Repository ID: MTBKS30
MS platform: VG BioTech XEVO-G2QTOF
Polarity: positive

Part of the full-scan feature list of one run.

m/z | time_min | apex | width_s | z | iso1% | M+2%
529.194 | 6.39 | 1.5e2 | 4 | - | - | -
197.153 | 6.39 | 1.2e2 | 4 | - | - | -
511.200 | 6.40 | 2.7e2 | 2 | - | - | -
293.211 | 6.40 | 1.7e2 | 3 | - | - | -
156.992 | 6.40 | 1.4e2 | 2 | - | - | -
295.231 | 6.41 | 1.8e2 | 2 | - | - | -
742.386 | 6.41 | 1.4e2 | 2 | - | - | -
510.178 | 6.41 | 2.3e2 | 2 | - | - | -
183.136 | 6.41 | 1.2e2 | 2 | - | - | -
141.958 | 6.41 | 1.2e2 | 4 | - | - | -
153.128 | 6.42 | 3.5e2 | 3 | - | - | -
171.150 | 6.42 | 1.7e2 | 2 | - | - | -
451.254 | 6.42 | 1.2e2 | 4 | - | - | -
550.216 | 6.42 | 3.9e2 | 1 | - | - | -
113.016 | 6.43 | 1.8e2 | 2 | - | - | -
111.521 | 6.43 | 2.3e2 | 12 | - | - | -
186.979 | 6.43 | 1.7e2 | 2 | - | - | -
183.139 | 6.43 | 1.6e2 | 2 | - | - | -
102.011 | 6.43 | 1.2e2 | 2 | - | - | -
91.504 | 6.43 | 1.2e2 | 1 | - | - | -
130.007 | 6.44 | 2.8e2 | 4 | - | - | -
223.168 | 6.44 | 1.8e2 | 2 | - | - | -
156.991 | 6.44 | 1.5e2 | 4 | - | - | -
197.150 | 6.44 | 1.5e2 | 3 | - | - | -
185.158 | 6.44 | 1.4e2 | 2 | - | - | -
415.323 | 6.44 | 3.1e2 | 3 | - | - | -
169.974 | 6.44 | 2.5e2 | 3 | - | - | -
190.957 | 6.44 | 1.8e2 | 2 | - | - | -
528.297 | 6.44 | 1.3e2 | 3 | - | - | -
182.960 | 6.44 | 1.2e2 | 3 | - | - | -
90.509 | 6.44 | 2.4e2 | 1 | - | - | -
199.985 | 6.44 | 1.6e2 | 3 | - | - | -
171.145 | 6.44 | 1.6e2 | 1 | - | - | -
154.993 | 6.44 | 1.2e2 | 2 | - | - | -
554.246 | 6.45 | 1.9e2 | 1 | - | - | -
551.222 | 6.45 | 1.8e2 | 4 | - | - | -
182.984 | 6.45 | 1.6e2 | 2 | - | - | -
566.203 | 6.45 | 1.5e2 | 2 | - | - | -
515.231 | 6.45 | 1.5e2 | 2 | - | - | -
517.232 | 6.45 | 1.4e2 | 2 | - | - | -
536.238 | 6.45 | 3.7e2 | 1 | - | - | -
171.991 | 6.45 | 1.7e2 | 5 | - | - | -
509.202 | 6.46 | 1.3e2 | 2 | - | - | -
130.967 | 6.46 | 2.7e2 | 1 | - | - | -
413.306 | 6.46 | 2.7e2 | 5 | - | - | -
140.995 | 6.46 | 1.5e2 | 2 | - | - | -
591.216 | 6.46 | 1.5e2 | 2 | - | - | -
537.230 | 6.46 | 1.3e2 | 2 | - | - | -
589.212 | 6.47 | 2.4e2 | 4 | - | - | -
185.154 | 6.47 | 2.0e2 | 4 | - | - | -
425.311 | 6.47 | 1.6e2 | 1 | - | - | -
169.122 | 6.47 | 1.4e2 | 5 | - | - | -
223.987 | 6.47 | 1.3e2 | 3 | - | - | -
529.182 | 6.48 | 3.8e2 | 5 | - | - | -
407.296 | 6.48 | 2.1e2 | 3 | - | - | -
443.317 | 6.48 | 1.9e2 | 5 | - | - | -
691.236 | 6.48 | 1.5e2 | 4 | - | - | -
112.521 | 6.48 | 1.4e2 | 5 | - | - | -
429.301 | 6.48 | 3.8e2 | 4 | - | - | -
597.224 | 6.48 | 3.1e2 | 4 | 1 | 61 | -
609.357 | 6.48 | 3.0e2 | 4 | - | - | -
205.070 | 6.48 | 2.1e2 | 3 | - | - | -
443.326 | 6.48 | 1.3e2 | 4 | - | - | -
691.363 | 6.51 | 2.4e2 | 3 | - | - | -
127.037 | 6.51 | 2.1e2 | 3 | - | - | -
596.221 | 6.51 | 1.3e2 | 3 | - | - | -
589.197 | 6.51 | 1.3e2 | 5 | - | - | -
431.316 | 6.51 | 2.1e2 | 2 | - | - | -
253.179 | 6.52 | 2.0e2 | 1 | - | - | -
171.143 | 6.52 | 1.9e2 | 3 | - | - | -
598.242 | 6.52 | 1.6e2 | 3 | - | - | -
1097.533 | 6.52 | 1.6e2 | 4 | - | - | -
223.166 | 6.52 | 1.4e2 | 4 | - | - | -
1097.558 | 6.52 | 1.4e2 | 2 | - | - | -
470.294 | 6.52 | 1.4e2 | 1 | - | - | -
154.989 | 6.52 | 1.5e2 | 4 | - | - | -
130.970 | 6.52 | 1.3e2 | 1 | - | - | -
113.019 | 6.53 | 2.2e2 | 1 | - | - | -
577.740 | 6.53 | 1.5e2 | 2 | - | - | -
517.233 | 6.53 | 1.6e2 | 2 | - | - | -
139.109 | 6.53 | 1.4e2 | 2 | - | - | -
153.130 | 6.53 | 4.0e2 | 6 | - | - | -
450.329 | 6.53 | 2.6e2 | 2 | - | - | -
128.951 | 6.53 | 2.6e2 | 2 | - | - | -
470.303 | 6.53 | 1.3e2 | 1 | - | - | -
197.150 | 6.53 | 1.2e2 | 2 | - | - | -
611.379 | 6.54 | 3.4e2 | 3 | - | - | -
577.234 | 6.54 | 2.6e2 | 1 | 1 | 39 | -
130.009 | 6.54 | 1.9e2 | 6 | - | - | -
141.982 | 6.54 | 1.6e2 | 1 | - | - | -
597.738 | 6.54 | 1.4e2 | 5 | - | - | -
169.977 | 6.54 | 3.4e2 | 6 | - | - | -
431.319 | 6.54 | 2.3e2 | 3 | - | - | -
182.985 | 6.54 | 2.0e2 | 3 | - | - | -
169.125 | 6.54 | 1.5e2 | 2 | - | - | -
554.242 | 6.55 | 2.6e2 | 2 | 1 | 46 | -
90.507 | 6.55 | 1.7e2 | 2 | - | - | -
419.256 | 6.55 | 3.4e2 | 2 | - | - | -
190.954 | 6.55 | 1.5e2 | 2 | - | - | -
188.957 | 6.56 | 2.6e2 | 2 | - | - | -
309.124 | 6.56 | 2.4e2 | 1 | - | - | -
113.018 | 6.56 | 2.2e2 | 2 | - | - | -
536.234 | 6.56 | 1.8e2 | 2 | - | - | -
565.208 | 6.56 | 1.8e2 | 2 | - | - | -
171.151 | 6.56 | 1.5e2 | 2 | - | - | -
169.084 | 6.56 | 1.3e2 | 2 | - | - | -
273.219 | 6.56 | 1.7e2 | 2 | - | - | -
279.107 | 6.56 | 1.3e2 | 2 | - | - | -
397.313 | 6.56 | 2.4e2 | 3 | - | - | -
437.273 | 6.57 | 1.8e2 | 2 | - | - | -
185.156 | 6.57 | 1.3e2 | 3 | - | - | -
130.966 | 6.57 | 3.2e2 | 1 | - | - | -
186.952 | 6.57 | 2.7e2 | 1 | - | - | -
186.982 | 6.57 | 2.2e2 | 1 | - | - | -
186.959 | 6.58 | 2.6e2 | 4 | - | - | -
130.003 | 6.58 | 1.3e2 | 7 | - | - | -
223.170 | 6.58 | 1.3e2 | 2 | - | - | -
165.982 | 6.58 | 1.2e2 | 2 | - | - | -
147.933 | 6.58 | 2.4e2 | 2 | - | - | -
169.974 | 6.58 | 1.9e2 | 4 | - | - | -
148.062 | 6.58 | 1.4e2 | 3 | - | - | -
139.112 | 6.58 | 1.3e2 | 4 | - | - | -
397.305 | 6.58 | 1.2e2 | 2 | - | - | -
171.993 | 6.59 | 2.0e2 | 7 | - | - | -
707.361 | 6.59 | 1.6e2 | 2 | - | - | -
154.990 | 6.59 | 1.8e2 | 10 | - | - | -
149.132 | 6.59 | 1.3e2 | 6 | - | - | -
156.992 | 6.59 | 1.3e2 | 3 | - | - | -
171.146 | 6.60 | 1.7e2 | 2 | - | - | -
188.960 | 6.60 | 2.6e2 | 2 | - | - | -
112.516 | 6.60 | 1.5e2 | 8 | - | - | -
102.030 | 6.60 | 1.3e2 | 5 | - | - | -
295.228 | 6.61 | 2.2e2 | 2 | - | - | -
199.172 | 6.61 | 1.6e2 | 5 | - | - | -
558.276 | 6.62 | 2.5e2 | 4 | - | - | -
431.178 | 6.62 | 1.8e2 | 4 | - | - | -
91.505 | 6.62 | 1.7e2 | 9 | - | - | -
325.589 | 6.63 | 3.5e2 | 5 | - | - | -
509.178 | 6.63 | 3.4e2 | 5 | - | - | -
551.160 | 6.63 | 2.8e2 | 4 | - | - | -
514.216 | 6.63 | 2.3e2 | 4 | - | - | -
451.206 | 6.63 | 2.0e2 | 5 | - | - | -
531.244 | 6.63 | 2.0e2 | 5 | - | - | -
509.198 | 6.63 | 1.9e2 | 5 | - | - | -
139.109 | 6.63 | 1.4e2 | 6 | - | - | -
333.087 | 6.64 | 2.6e2 | 5 | - | - | -
188.956 | 6.64 | 2.4e2 | 5 | - | - | -
544.231 | 6.64 | 1.8e2 | 4 | - | - | -
536.231 | 6.67 | 1.9e2 | 4 | - | - | -
186.955 | 6.68 | 2.9e2 | 10 | - | - | -
447.316 | 6.68 | 2.3e2 | 2 | - | - | -
121.100 | 6.68 | 1.5e2 | 4 | - | - | -
836.426 | 6.69 | 3.9e2 | 5 | 1 | 31 | 14
130.007 | 6.69 | 2.7e2 | 4 | - | - | -
495.217 | 6.69 | 2.0e2 | 2 | - | - | -
163.035 | 6.69 | 1.6e2 | 6 | - | - | -
529.231 | 6.69 | 1.5e2 | 2 | - | - | -
171.142 | 6.69 | 1.2e2 | 4 | - | - | -
600.294 | 6.69 | 1.6e2 | 5 | - | - | -
183.140 | 6.69 | 1.3e2 | 11 | - | - | -
163.039 | 6.70 | 1.5e2 | 11 | - | - | -
611.362 | 6.70 | 2.9e2 | 2 | - | - | -
326.082 | 6.70 | 1.3e2 | 4 | - | - | -
451.340 | 6.71 | 1.9e2 | 2 | - | - | -
596.738 | 6.71 | 1.3e2 | 4 | - | - | -
1140.534 | 6.72 | 3.7e2 | 4 | - | - | -
184.982 | 6.72 | 2.9e2 | 3 | - | - | -
127.038 | 6.72 | 2.7e2 | 2 | - | - | -
773.436 | 6.72 | 2.2e2 | 3 | - | - | -
1156.569 | 6.72 | 2.0e2 | 3 | - | - | -
589.271 | 6.72 | 1.4e2 | 5 | - | - | -
367.123 | 6.72 | 3.9e2 | 5 | - | - | -
111.521 | 6.72 | 2.9e2 | 8 | - | - | -
90.504 | 6.72 | 2.3e2 | 7 | - | - | -
977.488 | 6.72 | 2.2e2 | 2 | - | - | -
529.168 | 6.72 | 1.7e2 | 4 | - | - | -
581.261 | 6.72 | 1.5e2 | 3 | - | - | -
199.169 | 6.72 | 1.4e2 | 8 | - | - | -
140.993 | 6.72 | 1.2e2 | 6 | - | - | -
130.048 | 6.73 | 1.4e2 | 3 | - | - | -
589.762 | 6.73 | 1.3e2 | 3 | - | - | -
612.396 | 6.74 | 3.3e2 | 4 | - | - | -
612.362 | 6.74 | 1.8e2 | 3 | - | - | -
293.208 | 6.74 | 1.6e2 | 4 | - | - | -
145.049 | 6.74 | 1.5e2 | 4 | - | - | -
589.256 | 6.74 | 4.0e2 | 3 | - | - | -
691.228 | 6.74 | 3.2e2 | 6 | - | - | -
599.732 | 6.74 | 2.1e2 | 3 | 2 | 92 | -
112.520 | 6.74 | 1.8e2 | 2 | - | - | -
451.322 | 6.74 | 1.4e2 | 2 | - | - | -
529.186 | 6.74 | 1.4e2 | 3 | - | - | -
197.151 | 6.74 | 1.3e2 | 3 | - | - | -
85.028 | 6.74 | 1.2e2 | 3 | - | - | -
495.202 | 6.75 | 3.4e2 | 3 | - | - | -
1141.546 | 6.75 | 2.3e2 | 3 | - | - | -
190.955 | 6.75 | 1.8e2 | 9 | - | - | -
186.959 | 6.75 | 1.5e2 | 4 | - | - | -
195.994 | 6.75 | 1.5e2 | 4 | - | - | -
147.928 | 6.76 | 1.5e2 | 3 | - | - | -
184.986 | 6.76 | 4.0e2 | 6 | - | - | -
